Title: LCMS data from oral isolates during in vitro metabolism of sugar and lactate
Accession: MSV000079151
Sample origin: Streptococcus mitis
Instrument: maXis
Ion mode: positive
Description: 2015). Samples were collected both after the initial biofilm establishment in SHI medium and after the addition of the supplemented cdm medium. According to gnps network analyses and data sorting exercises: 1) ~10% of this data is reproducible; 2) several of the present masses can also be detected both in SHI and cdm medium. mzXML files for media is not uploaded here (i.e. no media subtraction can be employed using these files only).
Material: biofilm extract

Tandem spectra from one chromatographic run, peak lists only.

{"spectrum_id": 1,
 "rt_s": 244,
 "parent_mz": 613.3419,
 "mass": [613.338, 509.715, 611.337, 560.831, 233.020, 274.953, 520.907, 171.080, 408.137, 398.846, 213.139, 478.845, 337.070, 510.229, 386.135, 390.150, 611.746, 422.977, 498.710, 174.097, 177.101, 345.123],
 "intensity": [100, 21, 16, 15, 14, 14, 14, 13, 13, 13, 12, 12, 12, 12, 12, 12, 12, 11, 11, 11, 11, 11]}

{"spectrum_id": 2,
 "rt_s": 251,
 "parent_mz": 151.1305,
 "mass": [135.103, 151.132, 134.096, 136.107, 120.078, 116.930, 93.069, 118.075, 128.984, 137.103, 98.970, 107.075, 49.019, 134.118, 132.004, 148.112, 108.078, 132.077, 121.083, 136.844, 132.125],
 "intensity": [100, 42, 40, 15, 14, 7, 7, 6, 6, 6, 6, 6, 5, 5, 5, 5, 4, 4, 4, 3, 3]}

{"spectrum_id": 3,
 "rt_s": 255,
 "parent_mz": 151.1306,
 "mass": [135.104, 134.095, 120.079, 151.131, 134.005, 136.105, 133.086, 132.001, 122.095, 116.062, 108.080, 133.028],
 "intensity": [100, 36, 16, 12, 8, 8, 6, 6, 5, 5, 4, 4]}

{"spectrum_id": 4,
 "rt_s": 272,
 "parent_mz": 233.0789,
 "mass": [233.076, 187.993, 132.081, 190.943, 105.033, 153.972, 122.031, 159.966, 193.994, 144.994, 178.045, 118.067, 117.961, 191.981, 137.017, 185.935, 140.987, 190.962, 195.909, 167.069, 215.122, 107.042],
 "intensity": [100, 14, 13, 13, 13, 13, 12, 12, 12, 11, 11, 11, 11, 10, 10, 10, 9, 9, 9, 9, 9, 9]}

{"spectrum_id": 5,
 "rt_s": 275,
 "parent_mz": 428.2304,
 "mass": [428.231, 213.086, 210.116, 287.164, 252.117, 306.156, 150.051, 380.667, 211.000, 411.113, 318.032, 370.213, 132.084, 270.078, 417.729, 395.123, 245.917, 426.073, 230.944, 183.143, 272.136, 363.170],
 "intensity": [100, 19, 16, 16, 16, 16, 15, 15, 15, 15, 14, 14, 14, 14, 14, 13, 13, 13, 13, 13, 13, 13]}

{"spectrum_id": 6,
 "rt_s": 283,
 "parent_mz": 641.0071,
 "mass": [126.051, 474.092, 581.017, 435.973, 278.944, 244.135, 395.229, 641.003, 551.813, 607.206, 132.081, 496.481, 246.045, 469.437, 558.500, 577.032, 241.156, 337.191, 582.020, 129.102, 420.165, 574.945],
 "intensity": [100, 85, 85, 75, 74, 73, 73, 73, 69, 69, 67, 64, 62, 62, 60, 58, 56, 55, 55, 54, 53, 53]}

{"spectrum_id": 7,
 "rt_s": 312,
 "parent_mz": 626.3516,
 "mass": [623.029, 624.035, 622.034, 541.010, 626.355, 540.005, 573.152, 251.138, 185.952, 416.969, 475.988, 569.584, 540.794, 439.112, 578.903, 451.095, 547.209, 264.977, 393.961, 559.020, 607.186, 121.083],
 "intensity": [100, 38, 19, 12, 12, 10, 9, 8, 8, 8, 7, 7, 7, 7, 7, 7, 7, 6, 6, 6, 6, 6]}

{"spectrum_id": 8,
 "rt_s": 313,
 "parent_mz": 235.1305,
 "mass": [235.129, 175.112, 205.977, 211.006, 140.963, 130.981, 174.994, 233.121, 149.092, 177.011, 165.010, 173.101, 192.978, 177.122, 191.015, 193.997, 118.946, 195.013, 194.930, 180.117, 197.019],
 "intensity": [100, 14, 13, 12, 11, 11, 10, 10, 8, 8, 8, 8, 8, 8, 8, 8, 7, 7, 6, 5, 5]}

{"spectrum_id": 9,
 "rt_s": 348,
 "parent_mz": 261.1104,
 "mass": [261.109, 239.059, 174.016, 191.062, 211.142, 232.972, 147.981, 173.017, 233.267, 238.951, 259.141, 154.902, 204.099, 150.894, 216.918, 222.865, 258.710, 186.090, 147.056, 219.010, 229.009, 243.160],
 "intensity": [100, 8, 7, 7, 7, 7, 7, 7, 7, 7, 7, 7, 6, 6, 6, 6, 6, 6, 6, 6, 5, 5]}

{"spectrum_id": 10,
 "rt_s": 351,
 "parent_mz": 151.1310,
 "mass": [135.103, 134.096, 151.128, 136.106, 120.079, 148.107, 106.063, 128.017, 107.071, 121.078, 93.065, 98.974, 146.998, 108.076, 117.072, 132.001, 135.903, 135.041, 135.150, 136.012, 137.112, 136.828],
 "intensity": [100, 62, 22, 20, 19, 8, 6, 5, 5, 5, 4, 4, 4, 4, 4, 4, 4, 3, 3, 3, 3, 2]}

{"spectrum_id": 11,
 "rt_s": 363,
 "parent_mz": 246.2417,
 "mass": [226.180, 208.171, 227.183, 180.175, 163.147, 198.181, 164.149, 139.145, 209.165, 191.143, 181.160, 146.105, 122.103, 129.102, 101.950, 188.912, 223.058, 105.072, 98.104, 125.097, 184.954, 138.129],
 "intensity": [100, 44, 37, 23, 14, 12, 12, 9, 8, 8, 8, 6, 5, 5, 5, 5, 5, 5, 5, 5, 5, 5]}

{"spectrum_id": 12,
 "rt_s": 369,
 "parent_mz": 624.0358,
 "mass": [622.028, 540.006, 477.986, 455.989, 558.016, 393.969, 475.991, 413.974, 415.974, 624.029, 351.957, 331.952, 373.963, 289.942, 186.960, 478.986, 267.941, 457.989, 541.006, 309.946, 291.935, 333.951],
 "intensity": [100, 16, 9, 6, 6, 5, 4, 4, 4, 3, 3, 2, 2, 2, 2, 2, 2, 2, 2, 2, 2, 2]}

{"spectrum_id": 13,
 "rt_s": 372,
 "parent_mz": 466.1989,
 "mass": [466.195, 304.117, 406.178, 297.116, 285.122, 329.143, 407.175, 284.127, 239.125, 332.137, 393.171, 464.176, 330.125, 189.101, 299.024, 212.091, 177.120, 153.952, 250.098, 298.125, 334.148, 425.202],
 "intensity": [100, 17, 17, 17, 16, 15, 15, 15, 14, 14, 13, 12, 12, 11, 11, 10, 10, 9, 9, 9, 9, 9]}

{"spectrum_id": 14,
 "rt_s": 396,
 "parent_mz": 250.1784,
 "mass": [250.178, 149.007, 217.141, 119.090, 186.990, 105.035, 184.952, 185.020, 123.047, 134.111, 160.889, 190.938, 109.994, 247.969, 193.006, 201.935, 235.164, 112.921, 207.130, 215.149, 238.973, 192.964],
 "intensity": [100, 18, 13, 13, 12, 12, 12, 12, 11, 11, 11, 11, 11, 11, 10, 10, 9, 9, 9, 9, 9, 9]}

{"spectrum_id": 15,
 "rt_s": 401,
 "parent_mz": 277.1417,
 "mass": [277.141, 212.945, 135.966, 197.125, 194.935, 141.022, 216.918, 98.095, 111.080, 211.981, 145.009, 233.074, 182.925, 133.103, 201.044, 255.958, 190.996, 203.176, 259.207, 182.952, 192.951, 205.130],
 "intensity": [100, 17, 12, 12, 12, 12, 12, 11, 11, 10, 10, 10, 10, 9, 9, 9, 9, 9, 8, 8, 8, 8]}

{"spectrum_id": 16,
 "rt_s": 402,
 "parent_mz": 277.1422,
 "mass": [277.140, 201.045, 234.009, 144.935, 107.009, 170.105, 181.901, 239.965, 219.049, 212.946, 194.933, 198.926, 175.925, 171.031, 192.937, 214.868, 214.994, 251.082, 244.917, 256.070, 195.931, 171.972],
 "intensity": [100, 23, 7, 7, 6, 6, 6, 6, 6, 6, 6, 6, 6, 5, 5, 5, 5, 5, 5, 5, 5, 5]}

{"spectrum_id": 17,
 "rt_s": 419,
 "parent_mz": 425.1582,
 "mass": [425.156, 215.096, 388.835, 285.965, 235.045, 119.053, 359.241, 366.116, 236.962, 131.002, 338.845, 183.170, 338.413, 394.945, 264.071, 347.034, 363.076, 370.424, 422.466, 240.956, 394.056, 224.842],
 "intensity": [100, 20, 16, 16, 15, 15, 15, 14, 14, 14, 14, 14, 14, 14, 13, 13, 13, 13, 13, 13, 13, 13]}

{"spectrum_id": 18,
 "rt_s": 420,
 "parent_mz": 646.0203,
 "mass": [644.010, 646.019, 442.438, 250.968, 345.102, 364.914, 395.036, 454.131, 406.166, 168.107, 425.137, 568.222, 587.729, 450.922, 337.111, 464.088, 499.813, 243.114, 342.158, 299.149, 366.147, 437.154],
 "intensity": [100, 12, 8, 7, 6, 6, 6, 6, 6, 5, 5, 5, 5, 5, 5, 5, 5, 4, 4, 4, 4, 4]}

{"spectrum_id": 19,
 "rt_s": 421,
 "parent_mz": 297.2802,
 "mass": [258.246, 274.960, 260.095, 153.129, 166.943, 216.945, 229.085, 256.006, 275.257, 186.947, 239.121, 295.183, 283.172, 280.089, 156.136, 280.123, 148.990, 282.048, 194.952, 205.058, 265.256, 121.116],
 "intensity": [100, 63, 59, 58, 58, 57, 57, 54, 54, 53, 51, 51, 50, 48, 47, 46, 45, 45, 43, 42, 41, 40]}

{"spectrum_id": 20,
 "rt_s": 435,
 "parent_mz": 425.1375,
 "mass": [425.135, 255.118, 214.953, 382.425, 230.071, 208.967, 360.053, 404.895, 341.208, 403.073, 147.114, 331.029, 132.957, 225.039, 226.073, 353.957, 367.218, 210.079, 267.087, 336.183, 413.494, 268.084],
 "intensity": [100, 11, 11, 11, 10, 9, 9, 9, 9, 9, 8, 8, 8, 8, 8, 8, 8, 8, 8, 8, 8, 8]}

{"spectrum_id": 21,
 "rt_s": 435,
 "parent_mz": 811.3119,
 "mass": [425.134, 426.138, 427.136, 428.146, 532.900, 588.757, 259.008, 480.893, 546.590, 550.226, 409.164, 417.051, 438.208, 650.201, 441.903, 653.850, 504.662, 558.172, 401.068, 419.163, 724.062, 410.166],
 "intensity": [100, 28, 15, 3, 3, 3, 2, 2, 2, 2, 2, 2, 2, 2, 2, 2, 2, 2, 2, 2, 2, 2]}

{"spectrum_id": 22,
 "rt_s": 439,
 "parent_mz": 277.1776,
 "mass": [277.178, 275.277, 141.058, 236.938, 238.076, 207.044, 137.094, 100.990, 176.078, 256.975, 204.910, 258.938, 230.953, 251.088, 178.912, 194.931, 192.918, 220.134, 259.935, 200.916, 212.904, 218.037],
 "intensity": [100, 11, 8, 8, 8, 7, 7, 7, 7, 7, 7, 6, 6, 6, 6, 6, 6, 6, 6, 5, 5, 5]}

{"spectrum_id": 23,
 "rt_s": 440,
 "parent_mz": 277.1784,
 "mass": [277.175, 225.135, 211.984, 189.015, 164.055, 253.966, 217.975, 237.066, 129.951, 222.921, 144.064, 194.935, 184.947, 253.142, 198.926, 233.060, 235.955, 235.079, 149.954, 235.124, 125.095, 206.892],
 "intensity": [100, 13, 12, 11, 11, 10, 10, 10, 10, 10, 10, 10, 9, 9, 9, 9, 8, 8, 8, 8, 8, 8]}

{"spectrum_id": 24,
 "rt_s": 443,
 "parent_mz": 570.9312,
 "mass": [316.928, 318.927, 368.046, 537.029, 286.939, 404.051, 276.987, 315.352, 335.181, 460.076, 88.019, 244.021, 418.890, 535.126, 555.120, 440.882, 473.192, 259.909, 323.186, 421.060, 323.962, 303.065],
 "intensity": [100, 31, 18, 16, 13, 13, 12, 12, 12, 12, 12, 12, 12, 12, 12, 12, 12, 12, 12, 12, 11, 11]}

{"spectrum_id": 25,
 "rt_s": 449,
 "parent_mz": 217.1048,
 "mass": [217.103, 203.122, 155.997, 137.988, 156.990, 193.009, 101.948, 110.975, 116.992, 191.067, 160.085, 144.961, 171.948, 204.970, 215.254],
 "intensity": [100, 13, 12, 11, 11, 11, 10, 10, 10, 10, 9, 8, 8, 7, 5]}

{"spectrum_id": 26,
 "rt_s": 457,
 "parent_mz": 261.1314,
 "mass": [261.129, 242.887, 182.960, 257.058, 180.048, 211.130, 174.100, 130.999, 219.016, 129.077, 187.971, 232.947, 178.998, 258.121, 96.925, 101.950, 245.110, 158.926, 161.984, 99.982, 183.175, 169.040],
 "intensity": [100, 19, 15, 15, 13, 13, 12, 12, 12, 12, 12, 12, 11, 11, 11, 11, 11, 11, 11, 10, 10, 10]}

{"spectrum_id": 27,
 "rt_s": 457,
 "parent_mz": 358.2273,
 "mass": [358.225, 248.976, 319.094, 291.943, 101.948, 289.124, 355.062, 299.155, 353.077, 226.034, 280.122, 313.164, 319.134, 295.987, 188.925, 313.051, 183.027, 253.994, 345.401, 327.151, 331.220, 314.178],
 "intensity": [100, 10, 10, 10, 9, 9, 9, 9, 9, 8, 8, 8, 8, 8, 7, 7, 7, 7, 7, 6, 6, 6]}

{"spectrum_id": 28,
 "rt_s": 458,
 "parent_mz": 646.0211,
 "mass": [644.011, 432.970, 253.088, 634.743, 373.176, 419.232, 594.517, 422.977, 591.682, 393.913, 489.896, 562.992, 614.180, 235.011, 550.949, 636.179, 463.518, 558.755, 323.114, 441.304, 448.950, 515.918],
 "intensity": [100, 11, 8, 8, 8, 7, 7, 7, 7, 6, 6, 6, 6, 6, 6, 6, 6, 6, 6, 6, 6, 6]}

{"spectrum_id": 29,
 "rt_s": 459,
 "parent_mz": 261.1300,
 "mass": [261.129, 222.188, 218.937, 128.989, 197.962, 100.990, 243.175, 199.151, 97.988, 202.057, 143.079, 164.938, 180.949, 228.101, 162.925, 198.912, 259.204, 101.952, 119.048, 241.951, 121.958, 195.105],
 "intensity": [100, 20, 15, 14, 14, 14, 13, 13, 13, 13, 13, 12, 11, 11, 11, 10, 10, 10, 10, 10, 9, 8]}

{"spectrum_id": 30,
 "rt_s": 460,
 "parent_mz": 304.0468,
 "mass": [167.993, 304.045, 137.056, 168.995, 138.066, 275.988, 283.038, 109.014, 109.065, 179.909, 289.178, 302.267, 121.103, 182.874, 257.013, 302.154, 215.023, 226.160, 91.062, 137.077, 240.968, 170.003],
 "intensity": [100, 93, 22, 21, 20, 16, 14, 14, 13, 13, 13, 13, 13, 13, 12, 12, 12, 12, 11, 11, 10, 10]}

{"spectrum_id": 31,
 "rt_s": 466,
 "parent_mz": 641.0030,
 "mass": [541.628, 446.168, 535.665, 316.979, 310.192, 279.953, 477.170, 292.975, 317.065, 526.990, 575.877, 107.966, 456.442, 640.997, 354.946, 591.140, 575.533, 565.479, 638.989, 373.130, 547.917, 313.125],
 "intensity": [100, 96, 88, 86, 84, 83, 83, 80, 78, 78, 78, 75, 75, 74, 72, 72, 71, 70, 70, 68, 68, 67]}

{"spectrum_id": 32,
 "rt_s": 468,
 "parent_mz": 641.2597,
 "mass": [458.169, 569.969, 481.886, 641.264, 146.058, 268.957, 340.925, 627.275, 299.097, 530.885, 288.144, 244.095, 360.188, 385.131, 248.041, 563.030, 631.474, 528.700, 546.283, 582.006, 339.923, 462.212],
 "intensity": [100, 95, 88, 86, 81, 79, 78, 78, 77, 77, 75, 74, 74, 73, 71, 71, 70, 69, 67, 67, 64, 63]}

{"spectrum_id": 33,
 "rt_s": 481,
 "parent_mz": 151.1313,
 "mass": [135.104, 134.096, 151.130, 136.107, 122.096, 120.080, 106.064, 148.111, 93.065, 147.027, 119.070, 122.064, 132.079, 138.088, 146.991, 118.069, 149.122, 100.988, 136.138, 107.081, 110.015, 138.011],
 "intensity": [100, 37, 24, 8, 7, 6, 4, 3, 3, 3, 3, 3, 3, 3, 3, 3, 3, 3, 3, 3, 2, 1]}

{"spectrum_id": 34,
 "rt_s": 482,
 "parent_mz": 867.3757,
 "mass": [453.167, 454.171, 455.172, 387.141, 472.889, 454.211, 578.933, 437.200, 454.840, 309.834, 664.232, 698.254, 186.017, 644.601, 727.859, 818.033, 769.244, 820.939, 135.004, 481.161, 456.187, 638.255],
 "intensity": [100, 18, 15, 9, 8, 8, 8, 7, 7, 7, 7, 7, 6, 6, 6, 6, 6, 6, 6, 6, 6, 6]}

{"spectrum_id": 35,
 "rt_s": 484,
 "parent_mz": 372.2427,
 "mass": [372.240, 356.211, 162.951, 328.997, 269.974, 309.078, 338.003, 357.219, 324.303, 348.999, 345.131, 315.907, 189.944, 338.915, 349.999, 283.957, 175.036, 320.116, 114.087, 354.081, 355.186, 255.065],
 "intensity": [100, 14, 11, 10, 9, 8, 8, 8, 7, 7, 7, 7, 7, 7, 7, 7, 7, 7, 7, 7, 7, 6]}

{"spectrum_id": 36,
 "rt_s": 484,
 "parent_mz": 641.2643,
 "mass": [324.286, 426.082, 141.122, 356.125, 276.104, 641.262, 341.220, 566.540, 408.761, 376.386, 623.017, 135.005, 269.128, 325.297, 438.200, 154.942, 302.300, 452.699, 251.123, 278.101, 460.102, 250.181],
 "intensity": [100, 61, 60, 60, 60, 60, 58, 58, 56, 53, 50, 49, 49, 48, 48, 46, 46, 45, 45, 45, 45, 44]}

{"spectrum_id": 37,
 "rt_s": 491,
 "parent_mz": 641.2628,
 "mass": [401.126, 309.126, 549.134, 641.256, 430.035, 475.177, 410.945, 295.119, 543.190, 300.093, 306.874, 323.109, 313.118, 183.054, 417.840, 277.093, 618.994, 621.041, 262.224, 339.201, 356.128, 406.170],
 "intensity": [100, 93, 74, 67, 61, 61, 59, 58, 55, 54, 54, 54, 53, 52, 52, 51, 50, 50, 49, 48, 48, 47]}

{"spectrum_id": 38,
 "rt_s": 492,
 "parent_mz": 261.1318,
 "mass": [261.129, 259.288, 187.151, 259.172, 240.020, 207.101, 203.142, 186.134, 114.051, 259.005, 170.963, 219.102, 130.961, 131.084, 229.043, 222.175, 210.180, 240.193, 175.002, 137.003, 204.133, 259.149],
 "intensity": [100, 23, 14, 13, 12, 12, 11, 11, 10, 10, 9, 9, 9, 9, 9, 8, 8, 8, 7, 7, 7, 7]}

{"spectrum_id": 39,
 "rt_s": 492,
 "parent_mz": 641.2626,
 "mass": [641.257, 182.054, 323.261, 313.126, 385.952, 575.051, 628.243, 413.033, 568.901, 387.212, 148.071, 327.094, 401.132, 494.197, 298.124, 459.299, 321.224, 211.128, 393.969, 249.093, 267.107, 639.442],
 "intensity": [100, 78, 77, 68, 67, 66, 64, 63, 63, 62, 60, 60, 60, 60, 58, 58, 57, 56, 56, 55, 54, 54]}

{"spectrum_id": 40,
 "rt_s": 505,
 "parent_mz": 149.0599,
 "mass": [135.104, 134.095, 120.079, 136.107, 132.002, 124.016, 107.071, 94.067, 149.057, 122.097, 106.066, 119.072, 87.034, 135.137, 139.063, 139.005, 121.083, 104.049, 106.004, 128.017, 135.968, 105.033],
 "intensity": [100, 33, 13, 10, 4, 3, 3, 3, 3, 2, 2, 2, 2, 2, 2, 2, 2, 2, 2, 2, 2, 2]}

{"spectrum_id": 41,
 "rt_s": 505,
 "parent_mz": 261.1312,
 "mass": [261.129, 128.896, 259.282, 189.092, 151.153, 202.952, 168.934, 191.026, 245.157, 203.136, 184.939, 217.165, 230.056, 179.144, 235.100, 239.885, 201.161, 220.935],
 "intensity": [100, 18, 17, 16, 16, 16, 14, 14, 14, 14, 13, 12, 12, 10, 9, 8, 7, 5]}

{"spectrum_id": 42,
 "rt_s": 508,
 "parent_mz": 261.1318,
 "mass": [261.129, 237.971, 179.964, 222.972, 222.188, 160.077, 234.935, 221.086, 160.995, 196.098, 246.983, 148.081, 188.911, 238.944, 195.948, 204.961, 132.927, 136.919, 203.139, 241.954, 145.064, 256.969],
 "intensity": [100, 13, 12, 12, 12, 11, 11, 10, 10, 10, 10, 10, 10, 10, 9, 9, 9, 8, 8, 8, 8, 8]}

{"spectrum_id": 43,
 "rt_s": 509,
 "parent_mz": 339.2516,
 "mass": [339.249, 337.100, 118.942, 336.902, 295.987, 289.121, 319.105, 331.210, 276.954, 301.055, 185.917, 205.920, 299.937, 124.113, 279.058, 291.243, 297.166, 228.086, 182.030, 299.176, 211.096, 132.963],
 "intensity": [100, 13, 6, 6, 5, 5, 5, 5, 5, 5, 5, 4, 4, 4, 4, 4, 4, 4, 4, 4, 4, 4]}

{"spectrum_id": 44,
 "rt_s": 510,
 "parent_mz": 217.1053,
 "mass": [217.104, 187.118, 205.126, 142.083, 196.120, 172.107, 179.181, 109.103, 169.105, 133.929, 152.952, 146.104, 177.107, 129.979, 160.983, 215.111, 124.993, 154.863],
 "intensity": [100, 20, 20, 15, 14, 13, 12, 12, 12, 11, 10, 10, 10, 10, 10, 8, 7, 5]}

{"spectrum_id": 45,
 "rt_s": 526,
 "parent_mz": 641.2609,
 "mass": [344.174, 430.174, 386.178, 135.008, 332.186, 488.884, 249.105, 483.032, 515.784, 469.546, 288.168, 389.086, 494.210, 639.467, 107.964, 280.930, 490.113, 251.120, 596.903, 359.860, 414.398, 147.075],
 "intensity": [100, 67, 65, 62, 60, 57, 54, 53, 53, 51, 50, 50, 49, 49, 48, 48, 48, 47, 47, 45, 44, 43]}

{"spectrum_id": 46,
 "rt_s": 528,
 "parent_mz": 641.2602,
 "mass": [430.179, 538.562, 388.191, 344.189, 504.899, 598.582, 215.125, 513.156, 343.156, 391.819, 118.992, 159.082, 331.109, 309.120, 412.162, 417.112, 431.192, 322.267, 373.046, 449.094, 158.966, 179.907],
 "intensity": [100, 83, 64, 62, 58, 57, 56, 55, 54, 54, 53, 53, 53, 52, 52, 52, 52, 51, 51, 51, 50, 50]}

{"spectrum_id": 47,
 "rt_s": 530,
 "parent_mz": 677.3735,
 "mass": [677.373, 515.319, 365.104, 339.204, 177.110, 656.097, 347.086, 286.158, 302.175, 441.100, 500.143, 353.254, 358.898, 241.160, 285.105, 472.150, 474.865, 332.181, 477.058, 601.937, 349.158, 577.579],
 "intensity": [100, 18, 11, 10, 10, 8, 8, 8, 8, 7, 7, 7, 7, 7, 7, 7, 7, 7, 7, 7, 7, 6]}

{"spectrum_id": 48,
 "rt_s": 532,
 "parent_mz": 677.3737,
 "mass": [677.370, 515.318, 516.321, 484.156, 185.052, 285.185, 313.154, 338.270, 583.837, 648.391, 140.147, 156.143, 481.004, 635.001, 518.291, 359.090, 203.057, 409.304, 634.840, 583.760, 284.104, 365.123],
 "intensity": [100, 30, 15, 9, 9, 8, 8, 8, 8, 8, 8, 8, 8, 8, 8, 7, 7, 7, 7, 7, 7, 7]}

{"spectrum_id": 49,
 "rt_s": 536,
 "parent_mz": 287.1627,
 "mass": [287.161, 119.092, 198.915, 242.962, 183.890, 233.085, 272.130, 253.114, 119.009, 285.276, 245.085, 224.049, 274.143, 183.119, 281.100, 259.204, 270.998, 205.909, 209.117, 227.062, 285.155, 178.907],
 "intensity": [100, 13, 12, 11, 11, 11, 11, 10, 10, 10, 9, 9, 9, 9, 9, 9, 8, 8, 8, 8, 7, 7]}

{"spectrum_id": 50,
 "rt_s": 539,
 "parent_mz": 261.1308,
 "mass": [261.131, 176.958, 139.923, 222.188, 259.281, 224.974, 200.927, 221.110, 253.918, 165.975, 197.042, 233.060, 244.923, 125.978, 203.134, 154.960, 174.989, 130.067, 237.962, 235.995, 225.016, 169.950],
 "intensity": [100, 11, 11, 10, 10, 10, 10, 10, 10, 9, 9, 9, 9, 9, 9, 8, 8, 8, 8, 7, 7, 7]}

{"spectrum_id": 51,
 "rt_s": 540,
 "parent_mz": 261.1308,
 "mass": [261.129, 244.982, 203.141, 179.968, 160.993, 233.951, 259.207, 215.897, 176.916, 216.986, 254.953, 174.912, 165.089, 169.095, 149.056, 259.181, 259.290, 157.180],
 "intensity": [100, 13, 11, 10, 10, 10, 9, 9, 9, 9, 9, 8, 8, 8, 7, 6, 6, 6]}

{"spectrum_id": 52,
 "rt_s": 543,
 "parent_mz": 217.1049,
 "mass": [217.105, 101.952, 135.927, 135.959, 179.187, 133.032, 134.919, 95.052, 152.964, 163.146, 159.909, 135.099, 144.023, 174.989],
 "intensity": [100, 9, 9, 9, 8, 8, 7, 7, 6, 6, 5, 5, 4, 4]}

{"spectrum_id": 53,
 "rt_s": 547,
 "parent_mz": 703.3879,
 "mass": [703.385, 541.335, 644.003, 617.985, 374.939, 660.043, 701.344, 184.073, 589.941, 130.997, 585.074, 564.756, 383.255, 522.572, 645.008, 687.149, 644.048, 655.755, 263.202, 542.337, 456.944, 563.564],
 "intensity": [100, 41, 14, 14, 13, 13, 13, 12, 12, 11, 11, 11, 11, 11, 11, 11, 10, 10, 10, 10, 9, 9]}

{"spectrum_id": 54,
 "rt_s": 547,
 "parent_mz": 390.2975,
 "mass": [390.297, 388.280, 295.053, 332.214, 360.696, 339.997, 247.979, 311.954, 345.916, 220.971, 352.842, 277.856, 172.934, 383.017, 385.155, 177.162, 282.955, 360.177, 254.893, 166.900, 149.012, 156.943],
 "intensity": [100, 16, 15, 15, 14, 13, 12, 12, 11, 11, 11, 11, 10, 10, 10, 10, 10, 10, 9, 9, 9, 9]}

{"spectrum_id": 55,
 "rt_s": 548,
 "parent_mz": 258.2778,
 "mass": [258.280, 145.100, 152.967, 243.937, 111.114, 179.963, 197.123, 145.079, 217.086, 153.124, 256.242, 195.968, 156.985, 147.191, 191.836, 247.155, 234.963, 256.277, 214.913, 191.015, 221.942, 243.170],
 "intensity": [100, 18, 18, 18, 16, 16, 16, 16, 16, 14, 14, 13, 13, 12, 12, 11, 10, 10, 10, 8, 7, 7]}

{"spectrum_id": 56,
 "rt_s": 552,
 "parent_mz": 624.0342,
 "mass": [622.029, 540.006, 477.987, 393.967, 455.987, 351.952, 309.949, 558.021, 475.993, 415.977, 413.972, 333.935, 352.945, 291.934, 331.953, 269.939, 478.971, 125.991, 290.923, 204.970, 265.940, 329.958],
 "intensity": [100, 12, 6, 5, 3, 3, 3, 2, 2, 2, 2, 2, 2, 2, 2, 2, 2, 2, 2, 1, 1, 1]}

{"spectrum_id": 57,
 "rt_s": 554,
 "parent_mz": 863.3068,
 "mass": [622.030, 242.282, 623.027, 243.283, 747.328, 799.982, 197.229, 475.976, 622.585, 495.897, 798.395, 492.208, 135.002, 441.301, 525.064, 638.899, 462.881, 510.248, 544.346, 624.024, 703.259, 442.820],
 "intensity": [100, 67, 30, 22, 21, 14, 13, 12, 12, 12, 12, 10, 10, 10, 10, 10, 9, 9, 9, 9, 9, 9]}

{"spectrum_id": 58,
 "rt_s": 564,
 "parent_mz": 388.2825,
 "mass": [388.283, 276.931, 321.036, 343.979, 294.923, 349.940, 149.026, 286.087, 233.109, 288.935, 330.070, 264.910, 352.872, 352.932, 364.314, 284.954, 325.200, 367.955, 203.086, 342.025, 327.191, 204.948],
 "intensity": [100, 12, 11, 10, 10, 9, 9, 9, 9, 8, 8, 8, 7, 7, 7, 7, 7, 7, 6, 6, 6, 6]}

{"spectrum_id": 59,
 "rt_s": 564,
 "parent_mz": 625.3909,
 "mass": [622.030, 623.030, 625.389, 540.003, 476.005, 245.942, 393.971, 455.990, 331.947, 413.982, 479.003, 269.935, 415.981, 477.987, 186.965, 248.977, 290.927, 329.958, 204.970, 334.967, 352.312, 210.920],
 "intensity": [100, 63, 18, 15, 14, 13, 12, 11, 11, 9, 8, 8, 6, 6, 6, 5, 5, 5, 5, 5, 5, 5]}

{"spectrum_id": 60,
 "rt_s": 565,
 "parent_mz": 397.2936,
 "mass": [397.291, 172.117, 287.084, 336.264, 356.205, 156.134, 204.091, 223.915, 310.199, 229.956, 134.998, 269.114, 337.137, 281.200, 395.333, 116.049, 298.202, 313.200, 316.211, 341.985, 352.334, 315.200],
 "intensity": [100, 18, 18, 16, 16, 14, 14, 14, 14, 14, 13, 13, 13, 13, 13, 12, 12, 12, 12, 12, 11, 11]}
